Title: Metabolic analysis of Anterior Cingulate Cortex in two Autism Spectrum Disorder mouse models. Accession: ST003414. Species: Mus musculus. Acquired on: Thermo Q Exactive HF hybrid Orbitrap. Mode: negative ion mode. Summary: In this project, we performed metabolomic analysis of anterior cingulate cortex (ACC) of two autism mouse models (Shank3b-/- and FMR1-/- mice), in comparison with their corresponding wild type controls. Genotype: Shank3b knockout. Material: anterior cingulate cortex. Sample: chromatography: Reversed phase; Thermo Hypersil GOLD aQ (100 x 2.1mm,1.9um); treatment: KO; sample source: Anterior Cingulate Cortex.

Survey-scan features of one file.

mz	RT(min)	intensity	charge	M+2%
235.9043	4.65	1.3e5	-	-
116.9065	4.66	2.2e5	-	-
236.0378	4.68	2.5e5	-	-
235.0395	4.68	1.5e5	-	-
246.0753	4.69	1.0e5	-	-
234.9621	4.70	1.0e5	-	-
165.0755	4.70	6.0e5	-	-
235.9089	4.70	2.5e5	-	-
280.0130	4.71	1.2e5	-	-
116.9250	4.71	1.1e5	-	-
236.0428	4.72	2.3e5	-	-
235.0446	4.72	1.4e5	-	-
234.9115	4.72	1.6e5	-	-
281.0108	4.72	1.0e5	-	-
116.9056	4.73	2.3e5	-	-
341.0322	4.73	6.9e5	-	-
340.0345	4.73	3.3e5	-	-
147.0457	4.73	2.7e5	-	-
342.0295	4.73	1.1e5	-	-
116.9507	4.74	2.1e5	-	-
235.9117	4.76	2.1e5	-	-
116.9071	4.76	1.9e5	-	-
234.9142	4.76	1.4e5	-	-
122.0252	4.76	4.0e5	-	-
116.9518	4.78	2.3e5	-	-
116.9053	4.80	2.0e5	-	-
234.9087	4.80	1.4e5	-	-
236.0392	4.84	2.6e5	-	-
116.9525	4.84	2.1e5	-	-
235.0408	4.84	1.6e5	-	-
235.0438	4.86	1.3e5	-	-
116.9055	4.88	1.9e5	-	-
235.9092	4.88	2.5e5	-	-
234.9896	4.89	1.3e5	-	-
235.0397	4.90	1.5e5	-	-
121.0300	4.91	6.8e5	-	-
234.9146	4.91	1.3e5	-	-
101.0612	4.92	5.3e5	-	-
143.0718	4.94	2.3e5	-	-
116.9527	4.94	1.8e5	-	-
116.9314	4.96	2.4e5	-	-
236.0388	4.97	2.7e5	-	-
116.9512	4.98	2.0e5	1	-
235.9129	4.98	1.3e5	-	-
235.0386	4.98	1.5e5	-	-
234.9888	4.98	1.4e5	-	-
116.9522	5.00	1.9e5	-	-
235.9923	5.01	1.1e5	-	-
233.8678	5.03	5.9e5	-	-
116.9514	5.03	2.0e5	-	-
234.9136	5.05	1.5e5	-	-
236.0426	5.06	2.1e5	-	-
116.9066	5.06	1.9e5	-	-
235.0444	5.06	1.4e5	-	-
235.9082	5.09	2.7e5	-	-
116.9525	5.10	1.9e5	-	-
116.9316	5.10	1.6e5	-	-
409.8304	5.12	1.3e5	-	-
283.0692	5.12	2.2e5	1	-
236.0364	5.12	2.0e5	-	-
235.0380	5.12	1.2e5	-	-
207.9529	5.14	1.1e5	-	-
410.8282	5.14	1.2e5	-	-
116.9071	5.15	1.7e5	-	-
234.9142	5.15	1.3e5	-	-
116.9511	5.16	2.1e5	1	-
232.8700	5.17	3.0e5	-	-
116.9226	5.18	3.6e5	-	-
116.9056	5.18	2.1e5	-	-
234.9103	5.18	1.6e5	-	-
382.5512	5.19	3.1e5	2	-
235.9137	5.19	9.5e4	-	-
383.1152	5.19	5.1e5	-	-
235.9113	5.23	2.3e5	-	-
234.9139	5.23	1.4e5	-	-
116.9227	5.25	3.6e5	1	-
234.9891	5.25	1.3e5	-	-
236.0400	5.26	2.7e5	-	-
116.9520	5.26	2.0e5	-	-
235.0417	5.26	1.6e5	-	-
235.9049	5.26	1.9e5	-	-
234.9074	5.26	1.1e5	-	-
116.9059	5.27	1.9e5	-	-
236.0437	5.27	1.3e5	-	-
116.9215	5.29	4.2e5	-	-
116.9310	5.29	1.9e5	-	-
236.0363	5.30	1.9e5	-	-
235.9125	5.30	2.0e5	-	-
101.0612	5.32	5.0e5	-	-
116.9516	5.32	2.1e5	1	-
235.0403	5.32	1.7e5	-	-
235.9056	5.33	2.3e5	-	-
234.9080	5.33	1.4e5	-	-
234.9147	5.35	1.1e5	-	-
236.0435	5.35	1.6e5	-	-
234.9621	5.40	1.1e5	-	-
116.9225	5.41	4.3e5	-	-
236.0363	5.42	2.2e5	-	-
116.9227	5.45	4.0e5	-	-
971.3124	5.45	2.1e5	-	-
234.8656	5.45	1.2e5	-	-
235.0388	5.45	1.6e5	-	-
971.8139	5.46	1.8e5	2	-
234.9888	5.47	1.3e5	-	-
1001.3239	5.48	1.0e5	-	-
235.9119	5.49	1.8e5	-	-
234.9145	5.49	1.1e5	-	-
160.9392	5.50	1.9e5	-	-
236.0429	5.50	2.2e5	-	-
116.9316	5.53	2.1e5	-	-
116.9051	5.54	1.8e5	-	-
236.0360	5.54	1.8e5	-	-
235.9052	5.56	2.2e5	-	-
234.9078	5.56	1.3e5	-	-
236.0400	5.56	2.7e5	-	-
235.9117	5.57	2.5e5	-	-
116.9344	5.58	1.0e5	-	-
116.9060	5.59	2.0e5	-	-
116.9525	5.60	1.9e5	-	-
357.0899	5.60	2.3e5	-	-
236.0365	5.61	2.2e5	-	-
235.0383	5.61	1.4e5	-	-
241.0836	5.61	1.1e5	-	-
115.9239	5.61	9.5e4	-	-
116.9224	5.62	5.2e5	-	-
101.0612	5.63	5.1e5	-	-
115.0405	5.63	4.0e5	-	-
234.9146	5.64	1.2e5	-	-
235.9853	5.65	2.4e5	-	-
235.9121	5.66	2.0e5	-	-
160.9392	5.66	2.0e5	-	-
235.9560	5.68	1.1e5	-	-
235.9084	5.68	2.7e5	-	-
235.9051	5.69	1.8e5	-	-
495.1027	5.72	4.9e5	2	-
992.3177	5.73	1.1e5	2	-
116.9065	5.75	2.1e5	-	-
805.1483	5.75	9.5e4	1	-
116.9216	5.75	6.4e5	-	-
402.0702	5.76	4.0e5	2	-
236.0416	5.78	2.6e5	-	-
116.9525	5.78	2.0e5	-	-
116.9312	5.79	2.6e5	-	-
101.0612	5.79	5.4e5	-	-
160.9392	5.80	2.2e5	-	-
390.1351	5.82	2.2e5	-	-
236.0367	5.83	2.1e5	-	-
235.0387	5.83	1.4e5	-	-
235.9064	5.83	2.7e5	-	-
116.9308	5.83	2.2e5	-	-
234.9089	5.83	1.6e5	-	-
220.0658	5.85	1.0e5	-	-
235.9122	5.86	2.0e5	-	-
116.9073	5.86	1.4e5	-	-
332.1262	5.86	1.3e5	-	-
234.9148	5.86	1.3e5	-	-
115.9230	5.86	1.3e5	-	-
236.0399	5.87	2.8e5	-	-
235.0420	5.87	1.7e5	-	-
116.9513	5.88	2.0e5	-	-
236.0441	5.91	1.4e5	-	-
101.0612	5.92	5.5e5	-	-
116.9522	5.92	2.0e5	-	-
234.9143	5.92	1.3e5	-	-
160.0443	5.93	1.0e5	-	-
160.9392	5.93	2.0e5	-	-
236.0370	5.94	2.4e5	-	-
235.0387	5.94	1.4e5	-	-
116.9223	5.95	6.4e5	-	-
235.9923	5.95	9.8e4	-	-
121.0300	5.95	7.6e5	-	-
116.9310	5.95	1.8e5	-	-
115.9230	5.95	1.0e5	-	-
115.8978	5.96	9.8e4	-	-
328.0462	5.96	1.8e5	-	-
235.9114	5.98	2.4e5	-	-
134.0477	6.00	1.9e5	-	-
236.0360	6.00	1.8e5	-	-
235.9096	6.01	2.7e5	-	-
234.9121	6.01	1.6e5	-	-
116.9064	6.01	2.0e5	-	-
236.0432	6.01	1.7e5	-	-
235.0450	6.01	1.1e5	-	-
115.8989	6.01	1.0e5	-	-
116.9222	6.02	7.1e5	-	-
116.9523	6.03	2.0e5	-	-
115.9431	6.03	1.0e5	-	-
121.0300	6.04	7.3e5	-	-
232.9760	6.05	4.8e5	1	-
236.0369	6.07	2.5e5	-	-
235.0387	6.07	1.5e5	-	-
116.9312	6.07	2.4e5	-	-
235.9061	6.07	2.4e5	-	-
234.9085	6.07	1.4e5	-	-
115.9231	6.07	1.4e5	-	-
235.9881	6.08	2.2e5	-	-
234.9894	6.08	1.4e5	-	-
234.9153	6.09	1.0e5	-	-
174.9345	6.10	3.1e5	-	-
116.9059	6.11	2.1e5	-	-
172.9919	6.11	2.0e5	-	-
115.8988	6.11	1.2e5	-	-
116.9240	6.12	1.0e5	-	-
379.0454	6.14	2.0e5	-	-
116.0510	6.14	7.0e5	-	-
142.0667	6.14	3.0e5	-	-
116.9523	6.14	2.2e5	-	-
285.0864	6.14	9.7e4	-	-
380.0431	6.15	3.8e5	-	-
319.0243	6.15	1.4e5	-	-
235.9087	6.16	2.6e5	-	-
116.9068	6.17	2.0e5	-	-
404.0582	6.17	1.1e5	-	-
403.5566	6.19	4.2e5	-	-
116.9053	6.19	1.9e5	-	-
235.9050	6.21	2.0e5	-	-
116.9512	6.21	1.9e5	-	-
234.9076	6.21	1.1e5	-	-
115.9427	6.21	1.1e5	-	-
236.0398	6.22	2.7e5	-	-
116.9521	6.23	2.0e5	-	-
235.0419	6.23	1.7e5	-	-
115.9439	6.23	1.2e5	-	-
121.0300	6.23	7.8e5	-	-
285.2716	6.25	1.3e5	-	-
317.0921	6.25	1.2e5	-	-
137.0249	6.25	9.8e4	-	-
392.1508	6.27	1.0e5	-	-
396.1278	6.27	1.2e5	1	-
404.1507	6.30	3.3e5	1	-
121.0299	6.31	8.2e5	-	-
235.9100	6.31	2.6e5	-	-
116.9059	6.31	1.9e5	-	-
235.9062	6.33	2.3e5	-	-
234.9089	6.33	1.4e5	-	-
234.9891	6.33	1.3e5	-	-
116.9071	6.34	1.6e5	-	-
235.9102	6.35	2.5e5	-	-
234.9127	6.35	1.5e5	-	-
115.9431	6.36	1.2e5	-	-
686.1436	6.38	1.6e5	1	-
115.8982	6.40	1.2e5	-	-
236.0438	6.41	1.7e5	-	-
235.0456	6.41	1.0e5	-	-
212.0028	6.44	1.6e5	-	-
236.0400	6.44	2.6e5	1	-
116.9313	6.44	2.1e5	-	-
116.9510	6.44	1.8e5	-	-
235.0422	6.44	1.5e5	-	-
235.9116	6.46	2.3e5	-	-
236.0350	6.46	1.1e5	-	-
234.9899	6.50	1.4e5	-	-
115.9442	6.50	1.3e5	-	-
235.9051	6.50	2.0e5	-	-
115.8977	6.51	1.2e5	-	-
235.0381	6.52	1.2e5	-	-
186.1140	6.52	6.5e5	1	-
236.0423	6.53	2.1e5	-	-
116.9221	6.55	8.7e5	-	-
116.9313	6.55	1.6e5	1	-
116.9516	6.55	1.9e5	-	-
235.9042	6.55	1.1e5	-	-
115.9233	6.56	1.4e5	-	-
100.9340	6.57	5.4e5	-	-
236.0362	6.57	1.9e5	-	-
116.9064	6.57	1.8e5	-	-
234.9126	6.57	1.5e5	-	-
115.8989	6.57	1.2e5	-	-
582.1925	6.58	1.7e5	1	-
234.9083	6.59	1.3e5	-	-
115.9427	6.59	1.1e5	-	-
121.0300	6.60	7.2e5	-	-
235.9041	6.60	1.0e5	-	-
236.0384	6.61	2.5e5	-	-
269.2493	6.61	2.1e5	-	-
403.1794	6.62	1.3e5	2	-
467.2090	6.64	1.0e5	-	-
116.9068	6.65	1.9e5	-	-
116.9523	6.65	1.8e5	-	-
115.8993	6.65	1.3e5	-	-
121.0300	6.65	7.2e5	-	-
235.0392	6.68	1.4e5	-	-
115.9429	6.71	1.3e5	-	-
160.9392	6.73	2.1e5	-	-
260.1872	6.73	1.3e5	1	-
234.9883	6.73	1.2e5	-	-
235.9086	6.74	2.4e5	-	-
234.9115	6.74	1.5e5	-	-
116.9510	6.75	1.8e5	-	-
234.9078	6.75	1.1e5	-	-
235.9127	6.75	1.3e5	-	-
171.0127	6.79	2.8e5	-	-
116.9057	6.79	1.9e5	-	-
115.8982	6.79	1.3e5	-	-
121.0299	6.80	7.1e5	-	-
236.0413	6.80	2.2e5	-	-
116.9523	6.80	1.8e5	-	-
116.9071	6.80	1.6e5	-	-
235.0430	6.80	1.3e5	-	-
115.9442	6.80	1.3e5	-	-
116.9322	6.82	1.6e5	-	-
236.0367	6.83	1.8e5	-	-
116.9507	6.83	1.6e5	-	-
235.0385	6.83	1.1e5	-	-
826.2697	6.84	1.1e5	2	-
692.3396	6.84	1.6e5	1	-
235.9086	6.87	2.3e5	-	-
116.9507	6.91	1.9e5	-	-
115.9426	6.91	1.5e5	-	-
116.9058	6.92	2.0e5	-	-
115.8983	6.92	1.5e5	-	-
134.0477	6.94	2.4e5	-	-
248.0796	6.95	1.3e5	-	-
235.9043	6.96	1.1e5	-	-
234.9900	6.96	1.2e5	-	-
116.9348	6.96	9.7e4	-	-
236.0417	6.97	2.2e5	-	-
116.9524	6.97	1.9e5	-	-
115.9443	6.97	1.5e5	-	-
235.0434	6.97	1.4e5	-	-
399.2370	6.98	2.1e5	1	-
234.9143	6.99	1.1e5	-	-
199.0880	7.00	9.9e4	-	-
277.0659	7.01	1.1e5	-	-
235.0380	7.01	1.2e5	-	-
116.9512	7.02	1.9e5	-	-
115.9431	7.02	1.5e5	-	-
236.0394	7.03	2.2e5	-	-
235.9121	7.03	1.5e5	-	-
235.9046	7.03	1.2e5	-	-
235.0410	7.03	1.4e5	-	-
129.0562	7.04	6.2e5	1	-
236.0424	7.04	1.9e5	-	-
116.9070	7.04	1.7e5	-	-
116.9522	7.05	1.9e5	-	-
115.8992	7.06	1.5e5	-	-
234.9143	7.07	1.1e5	-	-
236.0367	7.09	1.8e5	-	-
235.0385	7.09	1.1e5	-	-
116.9510	7.09	1.8e5	-	-
234.9622	7.09	9.9e4	-	-
235.9631	7.09	1.2e5	-	-
116.9337	7.10	1.1e5	-	-
115.8980	7.10	1.5e5	-	-
391.5722	7.11	2.5e5	2	-
236.0393	7.12	2.2e5	-	-
116.9514	7.12	2.0e5	1	-
115.9434	7.12	1.6e5	-	-
235.0411	7.12	1.4e5	-	-
100.9340	7.12	7.6e5	-	-
159.1031	7.12	2.7e5	1	-
116.9532	7.14	1.1e5	-	-
283.2575	7.14	1.0e5	-	-
116.9331	7.15	1.7e5	-	-
115.9231	7.15	1.5e5	-	-
235.9057	7.16	1.8e5	-	-
234.9085	7.16	1.1e5	-	-
201.1137	7.17	1.5e5	-	-
234.9894	7.17	1.1e5	-	-
160.9392	7.19	2.0e5	-	-
235.9117	7.20	1.7e5	-	-
234.9141	7.20	1.0e5	-	-
116.9068	7.23	1.8e5	-	-
236.0431	7.23	1.5e5	-	-
234.9900	7.23	9.9e4	-	-
236.0361	7.24	1.6e5	-	-
115.9424	7.24	1.2e5	-	-
100.9340	7.26	7.4e5	-	-
115.8989	7.27	1.7e5	-	-
116.9327	7.28	1.6e5	-	-
236.0396	7.28	2.1e5	-	-
235.0405	7.28	1.3e5	-	-
115.9233	7.29	1.5e5	-	-
234.9087	7.30	1.1e5	-	-
323.0893	7.30	2.7e5	1	-
116.9515	7.31	1.9e5	-	-
115.9434	7.31	1.7e5	-	-
100.9340	7.32	7.8e5	-	-
234.9897	7.34	1.0e5	-	-
116.9057	7.36	1.9e5	-	-
115.8982	7.36	1.7e5	-	-
236.0433	7.36	1.4e5	-	-
135.0457	7.40	3.4e5	1	-
236.0400	7.40	2.1e5	-	-
116.9072	7.42	1.6e5	-	-
116.9528	7.42	1.6e5	-	-
235.9123	7.42	1.5e5	-	-
115.9447	7.42	1.5e5	-	-
115.8997	7.42	1.4e5	-	-
116.9512	7.43	1.8e5	-	-
235.0419	7.43	1.3e5	-	-
236.0369	7.44	1.7e5	-	-
235.0385	7.44	1.2e5	-	-
115.8983	7.48	1.7e5	-	-
234.9116	7.48	1.3e5	-	-
116.9065	7.50	1.8e5	-	-
115.8986	7.50	1.7e5	-	-
455.0987	7.51	1.5e5	-	-
234.9891	7.51	9.6e4	-	-
234.9889	7.52	9.7e4	-	-
